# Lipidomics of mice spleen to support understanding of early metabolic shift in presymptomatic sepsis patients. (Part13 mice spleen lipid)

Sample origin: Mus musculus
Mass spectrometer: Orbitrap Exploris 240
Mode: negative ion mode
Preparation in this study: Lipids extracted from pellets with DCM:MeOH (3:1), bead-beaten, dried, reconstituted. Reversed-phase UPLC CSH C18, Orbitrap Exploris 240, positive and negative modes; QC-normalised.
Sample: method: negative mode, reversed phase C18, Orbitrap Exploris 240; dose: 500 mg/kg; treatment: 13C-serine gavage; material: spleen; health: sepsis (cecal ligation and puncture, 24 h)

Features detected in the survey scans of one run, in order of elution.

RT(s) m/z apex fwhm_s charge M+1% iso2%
244 748.146 1.2e6 5 1 53 44
244 445.085 2.4e5 10 - - -
244 784.068 9.2e5 5 1 69 41
244 725.121 8.1e5 14 - - -
244 774.039 7.9e5 5 1 63 96
244 755.114 7.3e5 6 1 67 52
244 885.489 1.7e5 5 - - -
245 731.153 5.1e5 3 1 63 56
245 645.130 2.9e5 11 1 53 58
245 727.121 2.5e5 13 1 50 -
246 922.077 2.4e5 4 1 71 97
246 903.151 1.8e5 4 1 78 87
246 658.158 2.4e5 7 1 40 -
246 947.181 2.0e5 5 1 66 59
247 546.174 5.3e5 4 1 29 85
247 521.082 5.3e5 5 1 50 36
247 510.197 4.6e5 4 1 26 65
247 803.143 3.1e5 8 1 28 -
247 604.461 2.0e5 5 1 61 -
247 550.168 1.7e5 4 - - -
247 868.048 1.6e5 5 1 71 93
248 810.034 1.3e6 5 1 58 44
248 828.095 1.1e6 5 1 70 52
248 808.035 1.0e6 5 1 69 -
248 431.032 8.7e5 4 1 35 25
248 297.047 6.1e5 10 - - -
248 593.122 3.3e5 5 1 60 -
248 461.116 2.5e5 10 1 49 32
248 670.120 1.5e5 4 1 62 -
248 669.119 2.0e5 5 - - -
249 745.117 8.6e5 4 1 75 53
249 859.110 4.0e5 4 1 57 47
249 655.068 3.2e5 4 1 44 44
249 815.080 1.6e5 4 - - -
249 816.076 1.6e5 6 1 81 -
250 768.109 5.6e5 5 1 59 45
250 711.161 3.1e5 5 1 65 58
250 667.194 2.1e5 4 1 62 39
250 798.034 2.0e5 5 1 63 98
250 781.093 2.0e5 5 1 72 87
250 834.004 1.8e5 5 1 73 80
250 742.018 4.7e5 3 1 32 -
250 762.072 3.1e5 5 1 32 -
250 1292.263 2.7e5 4 1 70 48
250 844.036 2.0e5 5 1 76 55
250 772.134 1.8e5 5 1 65 78
250 756.081 1.7e5 6 1 60 -
250 783.162 1.6e5 3 1 45 -
250 1290.262 1.6e5 4 1 125 -
251 738.022 6.9e5 5 1 51 110
251 744.048 5.8e5 7 1 56 76
251 771.058 2.1e5 4 1 58 73
251 803.103 5.6e5 4 1 75 73
251 736.016 3.8e5 7 1 48 -
251 726.122 3.7e5 14 - - -
252 734.018 3.3e5 8 1 67 -
253 843.517 2.4e5 5 1 55 -
253 341.049 2.4e5 21 - - -
258 844.036 2.8e5 4 1 64 56
258 781.093 1.8e5 3 1 71 -
259 834.005 5.0e5 4 1 65 79
259 815.081 3.8e5 4 1 71 64
259 859.111 3.0e5 4 1 51 41
261 867.517 5.2e5 5 1 57 22
261 854.497 3.6e5 5 1 49 26
261 889.014 2.7e5 10 - - -
261 801.128 2.6e5 3 - - -
261 878.143 2.6e5 3 - - -
261 843.517 2.4e5 4 1 46 -
261 924.037 1.2e6 7 1 76 90
261 790.144 5.3e5 8 - - -
262 819.517 4.3e5 5 1 47 -
262 849.111 3.2e5 5 1 69 62
262 934.066 2.6e5 7 1 76 70
262 879.038 1.5e5 7 - - -
263 938.090 3.4e5 7 1 86 88
263 930.060 3.1e5 7 1 67 60
263 731.065 3.1e5 5 1 74 63
263 461.116 2.8e5 7 1 40 -
263 912.013 2.0e5 8 1 69 -
263 975.968 1.6e5 4 - - -
263 779.115 2.7e5 7 1 74 90
263 965.992 2.6e5 7 1 59 -
263 869.010 2.5e5 7 1 58 105
263 937.014 1.6e5 7 - - -
264 905.978 1.0e6 7 1 58 62
264 903.980 7.5e5 7 1 74 -
264 974.023 2.3e5 7 1 61 -
264 963.992 1.6e5 6 - - -
264 507.121 1.5e5 7 1 51 -
265 789.144 8.1e5 8 - - -
265 791.143 4.3e5 8 1 54 26
265 879.114 2.3e5 4 1 63 -
265 653.088 2.3e5 5 1 66 57
265 948.118 1.6e5 5 - - -
265 860.066 1.1e6 9 1 75 65
265 875.142 1.1e6 10 1 70 54
265 824.145 3.8e5 9 1 72 61
265 890.011 2.3e5 8 1 48 -
265 203.074 1.9e5 8 - - -
266 797.126 7.9e5 9 1 70 87
266 203.087 4.6e5 9 - - -
266 886.013 4.3e5 8 1 64 105
266 717.104 3.4e5 9 1 63 54
266 789.000 2.8e5 6 1 39 34
266 868.048 1.5e5 7 - - -
266 836.031 1.5e5 5 - - -
267 683.135 4.6e5 5 1 64 41
267 521.082 3.8e5 4 1 34 -
267 729.024 2.6e5 5 1 43 66
267 565.090 2.1e5 4 - - -
267 297.047 1.8e5 7 - - -
267 567.087 1.6e5 4 - - -
267 639.127 1.2e6 5 1 58 36
267 1187.250 1.1e6 3 1 106 107
267 1097.201 9.7e5 3 1 102 91
267 593.122 8.8e5 5 1 59 31
267 824.003 7.8e5 5 1 56 78
267 815.972 6.7e5 5 1 56 42
267 769.148 4.6e5 5 1 51 48
267 1025.162 3.6e5 4 1 89 86
267 761.997 3.3e5 6 1 68 -
267 1115.212 2.8e5 3 1 98 91
267 834.033 2.7e5 5 - - -
267 866.052 1.8e5 7 - - -
267 1333.173 1.8e5 3 1 85 92
267 778.967 1.7e5 5 - - -
267 739.052 1.6e5 5 1 61 -
267 748.023 1.5e5 4 1 46 -
268 788.074 1.1e6 5 1 55 82
268 953.121 5.4e5 5 - - -
268 954.123 5.3e5 4 1 86 47
268 813.974 4.9e5 6 1 66 -
268 722.050 4.9e5 5 1 72 54
268 798.101 4.2e5 3 - - -
268 786.998 3.3e5 6 1 59 -
268 778.050 3.0e5 6 - - -
268 779.047 2.6e5 5 - - -
268 772.026 2.5e5 5 1 65 -
268 835.032 2.4e5 5 - - -
268 806.078 2.3e5 3 - - -
268 718.994 2.3e5 5 1 65 95
268 746.024 1.8e5 5 - - -
269 780.045 5.2e5 6 1 56 46
269 714.054 2.9e5 5 1 53 68
269 739.011 1.6e5 7 - - -
269 695.130 5.6e5 5 1 63 40
269 799.143 4.1e5 11 - - -
270 704.026 3.4e5 5 1 52 108
270 564.344 1.2e6 5 1 41 9
270 346.177 2.7e5 5 - - -
270 618.477 1.5e5 4 1 43 -
274 519.103 2.8e5 8 1 45 33
274 734.018 1.5e5 9 1 65 -
274 789.144 3.3e5 4 1 65 57
274 843.517 3.1e5 5 1 54 17
277 215.868 2.8e5 13 - - -
277 744.047 2.7e5 9 1 65 80
277 830.497 2.2e5 7 1 54 -
277 736.016 1.7e5 9 - - -
278 848.058 7.6e5 6 1 67 84
278 725.121 2.9e5 9 1 63 44
278 858.087 5.5e5 7 1 78 67
278 829.134 5.4e5 7 1 73 55
278 669.120 3.1e5 8 1 57 39
279 221.842 4.1e5 15 - - -
279 579.070 2.8e5 8 - - -
279 341.049 2.1e5 14 - - -
279 255.822 1.9e5 52 - - -
279 261.892 1.7e5 15 - - -
280 219.845 6.3e5 15 - - -
281 869.533 5.5e5 6 1 63 19
281 257.819 1.9e5 15 - - -
282 881.518 2.4e5 4 - - -
282 695.129 2.8e5 2 1 51 42
284 897.081 6.9e5 12 - - -
284 942.068 4.9e5 10 - - -
284 731.066 4.2e5 4 1 64 -
284 943.068 5.1e5 10 - - -
285 828.196 7.5e5 6 - - -
285 847.160 3.7e5 9 - - -
286 887.051 1.4e6 12 - - -
286 837.174 8.9e5 5 1 42 74
286 201.071 7.5e5 4 - - -
286 804.099 7.0e5 6 - - -
286 581.139 6.5e5 4 - - -
286 871.184 6.2e5 8 1 51 -
286 907.059 6.0e5 11 - - -
286 923.141 6.0e5 7 1 58 -
286 227.492 4.3e5 6 - - -
286 298.047 4.1e5 6 - - -
286 857.115 3.6e5 6 - - -
286 508.875 3.5e5 6 - - -
286 201.052 2.9e5 5 - - -
286 849.085 2.6e5 6 - - -
286 203.074 9.9e5 5 - - -
286 783.188 5.5e5 6 - - -
286 905.061 5.2e5 12 - - -
286 505.122 5.1e5 5 - - -
286 847.085 4.9e5 5 - - -
286 858.114 4.8e5 5 - - -
286 507.121 4.7e5 6 - - -
286 923.028 4.6e5 14 - - -
286 886.111 4.5e5 6 - - -
286 200.802 3.4e5 5 - - -
286 378.918 2.7e5 8 - - -
287 918.032 6.8e5 11 1 71 -
287 243.053 6.8e5 5 - - -
287 944.066 5.6e5 12 1 56 -
287 915.190 4.5e5 6 - - -
287 288.936 4.2e5 20 - - -
287 887.114 4.2e5 5 - - -
287 941.146 3.6e5 10 - - -
287 847.205 2.9e5 5 - - -
288 434.871 3.1e5 4 - - -
289 904.113 1.1e6 11 - - -
290 952.095 2.4e5 3 1 73 -
290 898.079 3.0e5 7 - - -
291 920.029 1.0e6 13 1 58 68
291 888.049 7.9e5 13 1 48 12
291 906.062 4.2e5 13 - - -
291 908.060 3.1e5 6 - - -
291 880.062 2.8e5 5 1 66 -
291 890.092 2.2e5 5 - - -
291 942.148 1.6e5 6 - - -
292 893.151 2.3e5 5 1 83 60
293 695.130 3.7e5 3 1 49 40
293 704.025 1.9e5 4 1 68 107
293 714.054 1.5e5 5 - - -
295 869.009 3.0e5 7 - - -
295 857.131 1.1e6 6 1 73 63
295 806.134 7.5e5 5 1 69 55
295 934.066 6.4e5 5 1 73 54
295 581.049 3.5e5 4 1 46 -
295 965.990 3.0e5 6 1 62 52
295 919.165 2.7e5 5 1 91 -
295 203.074 2.5e5 4 - - -
295 963.990 2.1e5 5 1 95 -
295 948.118 1.5e5 7 - - -
296 903.980 1.0e6 5 1 68 -
296 699.095 6.2e5 5 1 60 34
296 938.088 5.4e5 5 1 78 86
296 871.007 3.9e5 6 1 61 42
296 930.059 3.3e5 6 1 74 57
296 974.018 3.3e5 5 1 60 103
296 912.015 2.6e5 6 1 64 -
296 949.118 2.5e5 5 1 72 -
296 787.147 2.4e5 5 1 72 -
296 928.982 2.1e5 5 - - -
296 810.034 2.0e5 8 1 51 53
296 880.038 1.6e5 4 - - -
297 845.533 8.4e5 5 1 56 -
297 877.113 7.6e5 5 - - -
297 878.115 7.1e5 5 1 83 43
297 653.087 2.9e5 5 1 51 -
297 717.104 2.8e5 4 - - -
297 870.007 2.6e5 7 - - -
297 937.014 1.8e5 6 1 89 103
297 849.111 1.6e5 5 1 82 -
297 799.140 2.7e5 7 - - -
297 800.142 2.6e5 8 1 64 -
297 879.037 1.7e5 6 - - -
298 818.066 2.3e5 5 1 82 90
301 920.032 2.7e5 7 - - -
301 566.443 1.5e5 5 1 40 -
303 922.560 2.4e5 6 1 61 24
303 848.058 2.3e5 7 1 79 85
303 858.086 1.9e5 9 1 63 54
303 829.134 1.5e5 7 1 82 54
306 893.155 1.6e5 6 1 83 76
306 938.000 1.5e5 5 1 66 96
306 209.834 1.5e5 22 - - -
307 803.105 4.0e5 5 1 72 73
307 929.968 2.1e5 5 1 64 44
307 917.098 2.1e5 5 1 63 61
307 817.157 2.2e5 12 1 74 70
307 1068.116 1.5e5 5 1 101 61
308 821.533 9.3e5 5 1 51 18
308 954.122 4.6e5 5 1 81 54
308 953.121 4.5e5 6 - - -
308 849.111 2.7e5 5 1 80 63
308 588.466 1.8e5 5 1 37 -
309 695.995 5.5e5 7 - - -
309 756.005 3.2e5 7 1 57 43
309 769.146 3.1e5 5 1 65 46
309 999.131 2.3e5 5 1 89 78
309 709.181 2.1e5 7 - - -
309 563.130 1.4e6 4 1 55 34
309 728.108 8.9e5 6 1 58 64
309 726.081 8.5e5 5 1 37 -
309 764.036 6.3e5 6 1 59 68
309 788.074 3.7e5 5 1 60 58
309 774.065 3.1e5 5 1 54 42
309 754.008 2.8e5 7 1 55 -
309 712.058 2.8e5 6 1 53 -
309 720.079 2.1e5 7 - - -
309 747.114 2.0e5 6 1 45 31
309 653.180 1.9e5 4 - - -
309 792.071 1.9e5 5 1 41 32
309 257.819 1.8e5 24 - - -
309 780.043 1.7e5 5 1 44 70
309 689.156 1.7e5 4 1 51 86
309 686.060 1.6e5 6 - - -
309 798.101 1.5e5 5 1 67 40
310 795.517 1.3e6 6 1 50 18
310 667.135 1.0e6 7 1 56 43
310 745.111 3.2e5 6 - - -
310 746.114 2.5e5 6 - - -
310 729.176 2.1e5 5 - - -
310 710.182 1.8e5 6 1 53 -
310 255.822 1.8e5 24 - - -
310 507.121 1.6e5 5 1 26 33
310 722.085 1.5e5 5 1 46 -
310 671.099 9.6e5 5 1 60 45
310 718.047 6.6e5 7 1 41 -
310 738.135 5.3e5 5 1 69 39
310 461.116 3.3e5 7 1 34 30
310 793.136 2.6e5 5 - - -
310 579.161 2.5e5 6 1 60 29
310 859.131 2.4e5 6 1 47 -
310 623.168 2.4e5 5 1 57 47
310 299.002 2.2e5 26 - - -
310 702.030 2.2e5 7 - - -
310 818.067 2.1e5 17 1 68 -
310 261.892 1.9e5 22 - - -
311 708.021 1.2e6 7 1 40 21
311 409.311 1.1e6 5 1 30 -
311 693.997 4.5e5 7 1 50 -
311 881.518 4.4e5 5 1 62 22
311 916.006 4.0e5 5 1 60 55
311 905.113 3.9e5 6 1 82 60
311 662.083 3.0e5 6 1 57 55
311 926.041 2.5e5 4 1 61 -
311 696.996 2.3e5 7 - - -
311 925.044 2.0e5 5 - - -
311 225.897 1.9e5 17 - - -
311 217.866 1.9e5 20 - - -
311 727.033 1.8e5 7 1 45 78
312 914.009 3.5e5 5 1 79 -
312 998.094 2.4e5 4 1 36 26
312 697.992 2.4e5 7 1 43 33
312 502.138 1.6e5 22 - - -
312 996.094 1.5e5 7 1 91 -
312 769.502 3.3e5 6 1 43 -
315 755.115 4.3e5 5 1 69 52
315 829.115 4.0e5 4 1 70 -
315 848.040 2.7e5 5 1 57 -
315 774.038 2.4e5 3 1 49 65
315 827.982 2.3e5 3 1 83 -
316 838.011 6.5e5 4 1 65 104
316 829.980 4.2e5 3 1 47 -
317 310.931 3.5e5 22 - - -
317 902.114 2.9e5 8 - - -
317 805.120 2.8e5 5 - - -
317 201.071 2.5e5 6 - - -
317 294.885 1.8e5 14 - - -
318 203.087 1.2e6 5 - - -
318 891.010 5.2e5 5 1 83 104
318 654.089 4.1e5 5 1 60 29
318 817.141 3.7e5 6 1 68 -
318 930.012 3.6e5 6 - - -
318 867.008 3.2e5 7 - - -
318 570.846 2.5e5 4 - - -
318 802.121 7.9e5 6 1 74 58
318 833.035 7.7e5 6 - - -
318 876.038 5.1e5 7 - - -
318 866.007 3.5e5 6 - - -
318 203.074 3.3e5 7 - - -
318 744.070 3.0e5 3 - - -
318 928.014 3.0e5 5 1 89 -
318 227.493 2.9e5 5 - - -
318 905.978 2.7e5 7 1 68 -
318 938.042 2.1e5 6 - - -
318 810.035 2.0e5 21 - - -
319 831.112 7.9e5 7 1 73 -
319 835.032 6.5e5 6 1 78 54
319 815.140 6.2e5 7 - - -
319 745.550 5.8e5 6 1 39 -
319 877.037 5.6e5 5 - - -
319 653.087 5.5e5 6 - - -
319 834.110 3.4e5 6 1 68 -
319 903.116 3.4e5 7 - - -
319 828.154 2.2e5 6 - - -
320 834.036 6.8e5 6 - - -
320 816.142 5.5e5 6 - - -
320 901.038 3.7e5 7 1 86 67
320 808.036 3.0e5 5 - - -
320 946.018 2.1e5 6 - - -
320 931.011 1.8e5 7 - - -
320 839.506 2.4e5 4 - - -
320 907.534 1.9e5 3 - - -
321 235.926 3.1e5 51 - - -
321 225.897 2.1e5 7 - - -
321 904.115 2.0e5 8 - - -
321 731.176 1.6e5 15 1 47 -
322 806.497 1.4e6 6 1 53 22
322 809.037 1.8e5 5 - - -
322 229.920 1.7e5 37 - - -
323 729.177 3.2e5 9 - - -
323 848.545 2.7e5 13 - - -
